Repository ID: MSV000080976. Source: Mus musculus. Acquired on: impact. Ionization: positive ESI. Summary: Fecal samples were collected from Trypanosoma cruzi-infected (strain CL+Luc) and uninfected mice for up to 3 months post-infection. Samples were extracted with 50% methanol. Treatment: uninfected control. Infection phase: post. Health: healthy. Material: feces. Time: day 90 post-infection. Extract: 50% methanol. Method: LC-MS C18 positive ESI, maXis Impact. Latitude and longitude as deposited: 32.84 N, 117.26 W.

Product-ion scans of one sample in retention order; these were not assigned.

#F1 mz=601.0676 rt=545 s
87.0504 38
117.0976 111
133.0902 53
157.1272 43
175.1378 89
233.1809 36
313.2036 75
331.2135 75
363.2041 56
367.2220 32
389.2535 141
390.2591 34
396.2491 40
421.2433 50
425.2656 46
425.7684 32
429.2860 30
447.2953 151
448.3000 31
454.2847 87
479.2886 40
483.3102 39
505.3391 80
563.3791 89
595.3686 62
598.4008 125
598.9020 78
601.0669 999

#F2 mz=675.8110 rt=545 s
87.0506 535
89.0648 412
99.0870 630
115.0813 495
117.0972 999
133.0910 939
144.0811 340
157.1274 406
175.1381 904
177.1174 569
233.1772 482
349.1870 307
374.2330 292
377.2120 278
389.2502 280
419.2635 340
447.2914 495
449.2740 300
491.3139 298
505.3347 438
507.3153 301
535.3439 312
619.4252 322
623.3970 315
667.4173 298
672.7430 386
673.4414 461
674.1119 532

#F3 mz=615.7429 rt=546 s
99.0851 38
103.0433 41
115.0798 37
117.0969 136
133.0905 66
144.0842 42
157.1241 40
175.1378 110
186.1293 42
233.1836 55
255.1593 44
313.2026 71
349.1862 53
389.2544 170
407.2261 49
447.2971 152
447.7779 40
448.2966 58
465.2678 39
476.2979 56
503.3218 38
505.3307 117
506.3285 44
563.3759 98
564.3715 48
581.3417 73
612.4149 50
615.7405 999

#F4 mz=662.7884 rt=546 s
87.0500 359
99.0859 622
115.0807 283
117.0952 813
133.0903 999
144.0809 244
157.1248 252
175.1383 755
177.1167 331
233.1790 440
255.1613 256
347.2031 241
361.2227 354
363.1993 258
389.2503 367
391.2317 350
435.2478 271
447.2952 510
449.2754 311
505.3356 329
507.3168 296
563.3758 286
579.3781 270
593.3912 274
637.4139 296
659.4263 347
659.7694 617
660.1038 360

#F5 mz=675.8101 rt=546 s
89.0654 309
99.0859 370
115.0787 288
117.0958 983
133.0900 999
144.0833 289
157.1275 262
166.0951 260
175.1376 727
177.1188 350
233.1810 312
389.2530 560
433.2711 296
447.2954 554
448.3052 252
505.3347 387
539.3070 280
563.3748 379
593.3911 283
597.3442 263
607.4033 277
621.4231 366
655.3854 309
672.4128 287
672.7463 339
673.4324 502
673.7703 344
674.1061 479

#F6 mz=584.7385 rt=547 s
99.0851 256
117.0956 927
133.0916 637
157.1252 290
175.1384 763
186.1292 239
301.1605 553
313.1991 612
319.1746 279
331.2141 390
371.2481 313
377.2193 527
389.2531 999
390.2533 261
403.2474 389
432.2707 497
447.2958 911
448.2994 455
461.2825 330
487.3304 409
491.3198 306
505.3403 659
545.3671 254
551.3456 410
563.3782 401
581.3838 446
582.3641 455
582.8732 310

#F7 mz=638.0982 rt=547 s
87.0498 548
99.0867 199
103.0448 245
115.0793 151
117.0964 551
133.0912 219
157.1255 190
175.1373 354
233.1783 195
255.1609 157
331.2143 154
363.1646 142
371.2422 181
389.2559 340
447.2945 417
454.2672 132
483.2870 143
505.3273 268
512.3092 129
563.3771 209
595.3333 159
621.4187 203
634.4100 140
634.7541 849
635.0866 999
635.4221 673
635.7553 429
636.0880 171

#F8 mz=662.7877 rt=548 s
81.0372 228
87.0489 370
89.0661 467
99.0863 462
115.0807 358
117.0968 808
133.0915 584
157.1264 294
166.0916 231
175.1368 999
177.1166 361
233.1763 270
313.2021 292
389.2533 396
405.2493 267
433.2715 296
437.2324 241
447.2918 675
491.3171 226
505.3358 587
507.3182 220
535.3473 234
549.3480 242
563.3746 531
611.3633 338
621.4207 409
659.4322 297
659.7665 478

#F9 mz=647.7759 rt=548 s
87.0508 310
89.0659 362
99.0862 281
115.0801 275
117.0965 859
133.0914 585
157.1277 353
175.1379 999
177.1171 353
233.1787 253
389.2507 366
419.2602 223
447.2897 371
449.2739 260
475.3054 233
505.3336 287
521.3315 221
535.3451 224
563.3578 233
579.3764 235
593.3870 215
609.3891 227
621.4227 274
623.4011 274
637.4182 230
644.7598 608
645.0952 495
645.4304 495

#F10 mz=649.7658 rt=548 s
87.0505 50
89.0653 58
99.0852 41
117.0960 139
133.0909 105
144.0823 45
157.1273 70
175.1389 80
177.1179 48
233.1785 40
313.2034 49
371.2413 43
389.2531 73
447.2892 82
449.2802 46
454.2878 40
463.2901 47
477.3094 46
505.3347 86
507.3146 44
563.3672 43
579.3704 47
593.3915 50
621.4184 51
646.7421 103
647.0713 82
647.4138 82
649.7635 999

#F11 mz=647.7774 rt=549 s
87.0500 222
89.0654 479
99.0854 427
115.0805 402
117.0961 999
133.0894 639
157.1285 406
175.1379 767
177.1154 340
233.1790 483
313.2020 321
331.2119 247
371.2392 273
382.2276 204
389.2501 702
393.2142 342
447.2945 682
477.3097 230
491.3152 218
505.3371 533
563.3736 441
565.3530 212
567.3367 210
621.4142 318
625.3759 247
644.4180 280
644.7497 367
645.0909 301

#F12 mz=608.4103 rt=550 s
99.0857 313
103.0458 249
115.0810 256
117.0958 999
157.1076 302
157.1259 352
175.1393 416
313.2015 248
331.2102 334
381.2367 310
389.2542 736
391.1990 316
410.2463 297
447.2950 959
449.2371 373
468.2798 267
497.3076 438
505.3372 513
507.2801 326
526.3256 298
563.3759 320
564.3759 301
565.3198 262
586.0568 258
605.3980 689
605.7337 396
606.0681 356
606.3990 410

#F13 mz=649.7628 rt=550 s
89.0655 60
99.0859 36
115.0813 42
117.0961 119
133.0891 81
144.0810 35
157.1262 49
166.0947 36
175.1372 70
177.1164 40
313.2048 40
331.2133 52
389.2523 120
393.2149 53
411.2532 42
440.2693 36
447.2924 91
469.2929 37
498.3122 43
505.3387 73
509.2978 36
527.3337 38
563.3742 68
621.4189 62
625.3776 45
646.7430 39
647.4154 47
649.7639 999

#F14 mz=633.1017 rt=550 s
87.0505 496
89.0647 661
99.0856 395
117.0957 999
133.0906 695
157.1284 445
175.1356 662
177.1165 410
233.1788 454
255.1612 342
313.2028 397
389.2506 584
419.2623 369
433.2735 330
435.2570 401
447.2935 727
477.3012 463
505.3290 566
563.3755 551
565.3610 302
581.3499 296
621.4070 385
623.4032 382
630.0794 677
630.4175 834
630.7497 507
631.0838 340
631.4009 359

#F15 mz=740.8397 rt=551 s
87.0502 390
89.0656 543
99.0852 520
115.0812 477
117.0955 988
133.0907 999
144.0823 270
157.1257 550
166.0936 305
175.1373 822
177.1176 485
233.1795 534
361.2219 253
389.2519 239
393.2101 239
421.2466 270
433.2710 290
447.2827 268
477.3052 250
505.3335 227
507.3165 282
521.3275 263
651.4333 265
683.1295 244
725.4646 295
737.1328 220
737.4858 421
738.4927 282

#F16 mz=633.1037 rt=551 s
87.0501 701
89.0656 631
99.0852 351
115.0795 385
117.0956 999
133.0914 729
144.0825 288
157.1275 460
175.1388 690
177.1164 371
233.1801 381
313.1999 347
349.1875 274
389.2501 735
419.2596 267
447.2911 963
465.2659 313
491.3164 290
505.3356 697
506.3352 293
523.3118 352
563.3752 555
581.3562 316
621.4215 472
622.4175 297
623.3998 270
630.0768 675
630.4197 579

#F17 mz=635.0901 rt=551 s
87.0505 57
89.0662 33
99.0856 37
115.0815 32
117.0966 130
133.0905 47
175.1376 88
177.1183 32
233.1780 35
313.2024 44
331.2086 41
349.1854 41
371.2411 38
389.2513 95
418.2526 32
447.2939 114
491.3248 44
505.3327 88
563.3716 67
581.3489 45
621.4145 56
631.9074 39
632.0688 43
632.1562 73
632.4011 63
632.6602 34
632.7373 33
635.0887 999

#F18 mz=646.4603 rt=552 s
87.0497 194
99.0863 223
115.0799 170
117.0959 631
133.0915 232
157.1269 175
166.0950 166
175.1390 479
313.2018 207
331.2116 249
371.2399 209
389.2545 659
393.2118 217
411.2502 181
440.2689 173
447.2929 687
451.2522 226
469.2897 214
498.3088 223
505.3351 466
563.3763 441
567.3369 228
621.4205 355
625.3757 329
643.3994 249
644.0828 917
644.4203 999
644.7555 667

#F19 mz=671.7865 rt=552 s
87.0514 81
89.0655 81
99.0862 100
103.0434 89
115.0791 68
117.0972 206
133.0908 82
157.1279 144
175.1387 109
177.1181 74
313.2031 66
389.2524 107
447.3019 99
505.3350 104
539.3041 62
563.3725 71
593.3704 76
609.7540 69
649.4302 220
649.7673 238
650.1016 131
650.4318 68
651.4033 62
668.7613 180
669.0955 135
669.4322 999
669.7665 93
669.9348 510

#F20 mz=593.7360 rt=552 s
103.0452 417
117.0965 999
157.1262 295
175.1373 681
186.1276 477
233.1788 327
255.1615 252
289.1284 256
313.1977 371
331.2124 396
347.1664 426
371.2424 410
380.2436 257
389.2532 821
446.2668 312
447.2944 671
448.2958 289
463.2518 355
475.2930 381
504.3100 399
505.3380 639
521.2960 270
533.3347 231
563.3763 618
579.3337 350
590.7318 690
591.0537 378
591.3889 517

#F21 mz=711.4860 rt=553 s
89.0649 430
99.0862 566
115.0807 454
117.0962 999
133.0912 904
157.1264 351
166.0943 255
175.1383 818
177.1186 410
188.1084 236
233.1786 382
377.2165 261
447.2860 258
505.3356 256
535.3454 213
579.3698 255
595.3668 227
609.3898 223
623.4041 205
637.4148 257
667.4352 220
669.4043 217
681.4446 215
695.4611 224
708.1277 396
708.4658 568
708.7938 250
709.4651 266

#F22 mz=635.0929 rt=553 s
99.0865 29
117.0971 97
133.0900 48
157.1066 26
175.1382 59
186.1283 31
313.2038 38
331.2099 61
349.1858 50
371.2419 40
389.2534 109
390.2569 27
407.2279 42
418.2589 36
429.2834 32
447.2921 116
448.2966 40
476.8029 32
505.3329 95
523.3148 26
563.3735 79
581.3486 45
621.4193 58
632.0673 27
632.1587 40
632.4035 52
632.6617 31
635.0895 999

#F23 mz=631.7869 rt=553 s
87.0509 216
115.0791 254
117.0961 770
133.0909 448
157.1283 321
175.1382 641
177.1143 211
233.1790 338
313.2018 454
331.2089 315
349.1874 366
371.2421 266
389.2509 706
418.2584 267
447.2925 891
448.2958 229
465.2681 211
505.3366 791
506.3419 200
523.3104 223
534.3395 237
563.3784 540
564.3843 204
581.3524 307
621.4151 449
629.4078 969
629.7431 999
630.0845 755

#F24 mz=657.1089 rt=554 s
87.0500 377
99.0862 401
103.0455 343
108.0932 236
115.0813 242
117.0971 999
133.0902 306
157.1283 335
175.1382 731
177.1159 223
233.1781 386
313.2020 301
389.2542 377
419.2318 223
447.2956 588
505.3314 295
535.3430 221
563.3779 406
593.3904 225
621.4152 341
634.7534 608
635.0899 749
635.4245 519
654.0868 480
654.4262 945
654.7509 469
655.0786 299
655.4253 388

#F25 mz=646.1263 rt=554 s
87.0502 59
89.0654 60
99.0863 52
115.0799 60
117.0968 168
133.0926 60
157.1281 66
175.1373 87
233.1791 49
331.2122 41
389.2545 127
393.2173 57
440.2684 41
447.2925 167
451.2554 45
469.2894 53
505.3371 111
527.3278 41
563.3808 68
567.3422 52
620.0791 82
620.4144 82
620.7554 58
621.4182 81
625.3753 84
643.4170 95
644.0858 758
644.4221 999

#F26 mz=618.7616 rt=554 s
87.0508 161
99.0860 227
115.0800 240
117.0960 999
133.0904 317
157.1267 252
175.1373 438
197.1191 161
313.2011 227
331.2106 333
363.2019 229
371.2446 245
389.2526 621
421.2390 181
433.2772 201
447.2939 730
448.3014 156
479.2816 233
483.3057 193
491.3167 145
505.3333 605
506.3374 165
512.3262 134
537.3347 237
541.3518 235
563.3814 408
595.3632 263
615.3989 157

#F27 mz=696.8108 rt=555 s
87.0494 307
89.0646 401
99.0858 517
115.0813 444
117.0963 999
133.0914 908
144.0825 293
151.0892 330
157.1273 453
175.1361 620
177.1169 511
233.1794 342
389.2468 295
391.2324 260
419.2599 292
447.2907 437
449.2746 262
579.3698 330
593.3919 309
595.3701 302
637.4122 313
653.4147 255
667.4180 305
681.4401 337
683.4174 258
693.4552 322
693.7871 615
694.1221 438

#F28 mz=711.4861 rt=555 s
87.0511 266
89.0654 396
99.0858 514
115.0808 437
117.0963 999
133.0898 748
144.0833 264
157.1277 369
166.0948 242
175.1378 726
177.1172 397
233.1789 510
389.2525 293
447.2975 296
449.2740 248
477.3004 233
505.3333 387
563.3817 348
565.3522 255
621.4196 277
651.4265 269
652.4273 237
653.4075 232
679.4547 233
697.4395 217
708.1265 506
708.4631 746
709.4626 305

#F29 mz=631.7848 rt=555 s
87.0498 102
99.0845 69
115.0809 95
117.0956 198
133.0916 90
144.0826 78
157.1087 88
157.1276 112
175.1364 215
233.1785 92
313.2024 106
331.2124 75
349.1865 142
389.2517 235
407.2289 77
447.2926 336
448.2919 77
465.2737 80
505.3308 278
523.3112 82
534.3411 94
563.3776 161
581.3525 92
621.4178 129
622.4173 81
629.4097 999
629.7430 924
630.0770 668

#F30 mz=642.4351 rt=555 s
87.0497 177
89.0656 194
99.0858 215
103.0451 144
115.0814 271
117.0964 622
133.0906 237
157.1279 267
175.1376 564
177.1151 135
233.1783 334
331.2141 183
389.2546 279
393.2121 239
447.2924 413
451.2537 205
505.3307 297
563.3776 222
620.0770 425
620.4155 439
620.7518 384
621.4225 341
639.4129 378
639.7480 441
640.0792 248
640.4097 999
640.7626 139
640.9117 642

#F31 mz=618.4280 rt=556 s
87.0507 231
89.0664 256
117.0970 999
133.0910 407
144.0822 236
157.1104 251
157.1277 448
175.1373 714
177.1174 235
186.1288 306
313.2030 313
331.2115 369
363.2034 321
371.2467 412
389.2549 636
421.2470 350
425.2675 311
447.2944 884
479.2900 335
505.3327 635
537.3244 224
541.3480 242
563.3756 632
595.3694 552
596.3711 244
615.0706 818
615.4029 873
615.7457 390

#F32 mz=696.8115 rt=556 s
87.0510 253
89.0655 264
99.0872 310
115.0823 305
117.0971 999
133.0913 560
144.0810 289
157.1277 291
175.1385 605
177.1185 285
188.1089 175
233.1814 227
389.2528 304
390.2563 176
405.2495 179
433.2780 179
447.2959 413
477.3008 208
505.3323 291
563.3781 308
593.3878 175
621.4150 264
651.4294 244
681.4384 171
693.4589 447
693.7899 546
694.1258 230
694.4274 197

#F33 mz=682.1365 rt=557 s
87.0502 654
89.0654 292
99.0860 581
115.0811 434
117.0957 999
133.0905 704
157.1250 445
166.0962 295
175.1384 714
177.1166 559
233.1778 384
349.1861 330
389.2551 383
405.2505 339
419.2633 390
447.2921 488
463.2901 370
505.3335 402
521.3334 293
579.3688 326
609.3801 287
623.4045 343
637.4180 324
667.4257 350
678.7806 457
679.1100 751
679.4492 812
679.7800 346

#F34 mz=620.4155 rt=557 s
89.0653 28
99.0871 39
115.0812 41
117.0964 85
133.0906 43
157.1246 28
175.1386 100
186.1289 37
233.1776 40
305.1594 51
313.2022 68
331.2122 43
363.1983 37
367.2242 36
371.2443 29
380.2477 31
389.2533 125
421.2459 40
425.2711 29
447.2961 132
454.2867 36
479.2852 31
483.3054 37
505.3361 90
541.3500 35
563.3793 74
595.3674 35
620.4141 999

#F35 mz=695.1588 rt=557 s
87.0513 266
89.0660 300
99.0857 459
115.0813 451
117.0964 840
133.0908 668
157.1268 416
166.0951 274
175.1371 869
177.1167 504
233.1780 336
313.2011 251
375.2412 233
389.2503 500
447.2951 499
448.2982 279
491.3115 276
505.3354 509
563.3796 400
607.4025 229
621.4226 474
655.3885 288
669.1088 342
669.4437 297
679.4559 226
692.7870 999
693.1199 926
693.4568 786

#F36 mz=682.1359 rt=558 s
87.0501 288
89.0655 351
99.0867 525
115.0806 297
117.0968 999
133.0908 643
144.0836 234
157.1259 311
175.1382 715
177.1172 230
233.1804 398
377.2167 214
389.2503 237
419.2685 196
447.2960 420
463.2892 183
491.3207 184
505.3340 350
535.3481 224
563.3764 321
593.3882 224
621.4188 182
623.3998 208
637.4097 193
651.4301 222
678.7778 320
679.1163 316
679.4527 470

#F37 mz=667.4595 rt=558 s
87.0496 376
89.0665 309
115.0797 235
117.0961 999
133.0910 491
144.0829 220
157.1275 523
175.1373 713
177.1171 309
233.1796 323
389.2521 302
405.2479 244
419.2673 258
447.2896 270
505.3327 309
507.3184 259
535.3429 268
563.3701 255
565.3559 237
609.3871 232
623.3994 233
637.4202 260
651.4258 233
664.1041 603
664.4403 899
664.7733 662
665.1121 240
665.4429 257

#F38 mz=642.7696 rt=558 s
87.0505 219
99.0857 273
103.0445 444
117.0968 569
133.0894 271
157.1288 360
175.1373 469
233.1756 262
319.1389 282
377.1785 226
389.2525 466
432.2552 198
435.2305 280
447.2943 651
505.3031 236
505.3346 368
519.3173 284
563.3748 446
620.0767 348
620.4120 413
620.7556 248
621.4226 259
639.4133 621
639.7585 712
640.0883 374
640.4117 999
640.9195 478
641.0705 232

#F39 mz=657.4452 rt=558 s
87.0495 63
89.0641 42
99.0843 50
103.0459 45
115.0816 53
117.0963 92
133.0892 62
157.1283 52
175.1377 86
177.1157 33
233.1768 52
313.2033 36
331.2081 30
363.1718 30
389.2529 64
421.2437 32
425.7590 32
447.2926 73
505.3337 65
563.3729 50
621.4241 48
653.3716 38
654.1033 556
654.4363 999
654.7697 503
655.1041 247
655.4373 70
655.7598 48

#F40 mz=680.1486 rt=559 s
87.0495 228
89.0649 359
99.0853 235
115.0813 316
117.0964 999
133.0911 607
157.1261 429
175.1379 598
233.1812 371
375.2362 252
389.2517 442
433.2772 334
437.2375 237
447.2956 635
491.3107 267
505.3338 475
520.3207 255
549.3461 296
553.3216 229
563.3759 346
611.3608 246
621.4191 316
654.4327 237
669.4079 320
677.0799 298
677.4097 614
678.1064 873
678.4421 898

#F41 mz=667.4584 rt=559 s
87.0499 516
89.0658 314
99.0857 576
115.0809 443
117.0965 999
133.0913 888
157.1274 268
175.1367 813
177.1171 299
233.1794 262
363.2032 250
389.2484 325
393.2122 385
405.2457 269
419.2602 233
433.2777 380
447.2929 504
449.2737 275
498.3084 239
505.3328 412
551.3409 235
563.3776 322
621.4174 347
623.4044 236
651.4320 267
664.1057 593
664.4368 573
665.4435 324

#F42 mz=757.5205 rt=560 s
99.0862 22
115.0809 25
117.0962 88
133.0915 22
157.1087 28
157.1260 23
175.1375 65
177.1173 19
186.1284 34
233.1789 35
313.2024 22
331.2120 27
371.2424 16
389.2528 65
390.2563 16
447.2929 79
448.2969 24
505.3367 65
506.3420 21
563.3777 65
564.3821 23
621.4183 61
622.4197 18
679.4598 49
680.4669 17
737.4997 32
738.5024 19
757.5204 999

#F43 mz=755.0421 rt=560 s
87.0496 160
99.0862 280
115.0802 362
117.0964 999
133.0916 167
157.1089 335
157.1266 430
175.1366 897
186.1285 366
215.1499 217
233.1784 412
313.2006 263
331.2117 221
371.2420 199
389.2515 641
447.2950 854
448.3013 189
505.3362 658
506.3372 176
563.3752 601
564.3798 210
621.4185 597
679.4617 499
680.4687 157
698.4651 185
737.5035 347
751.8192 295
752.1532 243

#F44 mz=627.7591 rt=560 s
87.0492 243
99.0866 273
115.0807 235
117.0959 900
157.1283 327
175.1378 611
233.1784 309
313.1997 248
331.2116 467
333.1559 266
389.2535 543
391.1938 243
447.2948 999
448.2981 223
449.2768 235
505.3353 581
526.3275 235
555.8449 215
563.3763 472
605.3992 228
605.7424 310
621.4161 437
623.3669 370
624.4056 334
624.7449 911
625.0844 639
625.4133 595
625.7493 270

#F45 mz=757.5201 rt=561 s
81.0377 16
87.0498 16
99.0862 33
117.0964 77
133.0901 19
157.1086 27
157.1268 32
175.1378 57
186.1282 40
215.1496 17
233.1788 30
313.2022 22
331.2145 27
371.2419 20
389.2536 71
447.2931 84
448.2990 26
505.3368 77
506.3403 24
563.3782 71
564.3810 19
621.4211 66
622.4188 20
679.4610 53
680.4656 17
737.5049 40
738.5049 15
757.5215 999

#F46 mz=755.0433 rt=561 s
99.0854 279
108.0912 162
115.0805 308
117.0962 999
133.0904 175
157.1078 381
157.1265 367
175.1376 867
186.1285 349
215.1503 191
233.1786 464
313.2023 274
331.2140 250
371.2423 169
389.2523 789
447.2931 762
448.2997 258
505.3363 843
506.3354 271
563.3793 621
564.3804 232
621.4186 615
622.4229 217
679.4622 451
680.4613 243
732.1492 157
737.5010 444
751.8179 179

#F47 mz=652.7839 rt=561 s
87.0499 331
89.0649 322
99.0868 323
108.0910 265
115.0804 425
117.0959 999
133.0903 314
157.1271 275
175.1383 793
177.1154 389
233.1787 337
389.2516 605
405.2509 235
418.2545 225
433.2820 274
447.2941 647
448.2978 233
476.2993 241
505.3340 598
506.3432 250
563.3740 381
581.3517 243
607.4044 257
621.4224 300
639.3946 337
649.4321 623
649.7650 475
650.1037 285

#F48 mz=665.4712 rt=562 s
87.0503 140
117.0955 220
133.0922 138
157.1274 168
175.1379 260
233.1780 144
313.2026 122
331.2130 170
371.2420 137
382.2309 118
389.2535 264
393.2129 158
447.2944 395
451.2542 119
505.3380 318
506.3367 121
509.2966 109
563.3763 282
567.3342 130
621.4200 224
625.3762 155
639.4213 118
640.0956 137
662.4078 112
662.7312 108
663.0705 118
663.4329 818
663.7686 999

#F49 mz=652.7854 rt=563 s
87.0499 229
89.0654 274
99.0852 357
117.0956 901
133.0923 378
157.1266 253
175.1377 447
177.1174 298
233.1777 414
313.2004 262
331.2116 395
349.1868 308
389.2507 881
407.2292 287
418.2545 258
447.2925 975
491.3185 253
505.3328 999
523.3074 325
534.3411 244
563.3759 743
581.3511 437
621.4146 387
639.3908 413
649.4262 565
649.7646 568
650.0945 252
650.4255 236

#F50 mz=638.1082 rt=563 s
87.0495 250
89.0641 263
99.0856 374
115.0807 279
117.0961 809
133.0908 318
157.1078 197
175.1373 539
186.1286 227
233.1795 186
313.1985 223
331.2093 240
371.2404 238
389.2563 532
433.2818 193
447.2956 600
505.3354 562
563.3790 478
621.4163 318
634.7578 294
635.0853 387
635.4128 812
635.6631 999
635.9171 430
636.1638 409
636.4161 221

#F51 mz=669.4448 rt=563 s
87.0499 64
99.0851 61
115.0814 48
117.0958 99
133.0912 61
157.1277 44
175.1371 95
233.1776 73
313.2045 57
331.2094 53
353.2086 44
371.2380 49
382.2298 59
389.2533 134
393.2133 54
411.2476 49
440.2715 68
447.2938 156
448.2948 47
498.3103 55
505.3353 151
527.3314 50
563.3776 114
564.3849 46
621.4183 124
625.3764 78
667.4200 45
669.4436 999
